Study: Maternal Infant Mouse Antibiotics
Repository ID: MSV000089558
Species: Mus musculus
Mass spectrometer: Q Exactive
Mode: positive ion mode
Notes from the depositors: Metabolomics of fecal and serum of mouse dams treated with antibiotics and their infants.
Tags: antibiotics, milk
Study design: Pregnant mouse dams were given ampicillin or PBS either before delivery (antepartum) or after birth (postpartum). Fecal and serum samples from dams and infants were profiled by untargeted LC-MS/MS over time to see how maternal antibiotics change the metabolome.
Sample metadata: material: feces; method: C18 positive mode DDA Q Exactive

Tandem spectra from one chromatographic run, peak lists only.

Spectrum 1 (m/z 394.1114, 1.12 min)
Mass Abundance
53.935 4
70.066 8
72.081 13
76.931 4
84.081 7
86.097 9
112.112 4
116.071 8
120.081 8
129.102 5
130.087 6
136.076 9
152.107 5
186.124 13
196.107 4
230.043 13
248.149 5
257.186 5
309.182 10
316.809 5
394.112 100

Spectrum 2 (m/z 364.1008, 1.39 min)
Mass Abundance
56.050 7
57.070 15
84.081 7
86.097 10
91.889 7
136.075 8
139.112 9
144.081 8
146.093 7
149.024 17
156.193 8
167.107 12
177.055 12
196.074 7
201.123 8
207.080 8
210.963 7
230.043 17
231.113 7
311.840 7
341.808 7
364.101 100

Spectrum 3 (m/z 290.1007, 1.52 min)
Mass Abundance
66.080 5
67.979 5
79.055 5
84.081 8
95.086 8
107.049 9
114.894 6
122.027 14
127.039 11
135.080 7
139.076 6
152.070 8
186.174 7
208.096 11
209.118 10
227.128 10
227.836 7
260.208 7
290.100 100

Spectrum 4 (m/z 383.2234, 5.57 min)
Mass Abundance
67.055 2
72.081 1
81.070 2
93.070 1
95.086 2
107.086 2
109.101 3
115.087 2
119.086 2
121.101 2
123.081 2
123.117 1
145.101 2
147.117 1
174.124 1
182.222 1
184.101 1
187.148 1
253.065 1
298.805 1
365.214 2
383.223 100

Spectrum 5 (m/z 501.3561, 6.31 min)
Mass Abundance
67.055 8
81.070 11
83.049 14
93.070 13
95.085 16
109.101 12
112.120 8
121.101 8
147.117 8
161.133 9
165.092 7
197.081 12
210.060 7
304.738 7
327.192 8
360.216 7
372.901 8
429.823 7
441.069 7
467.377 8
467.988 8
501.355 100
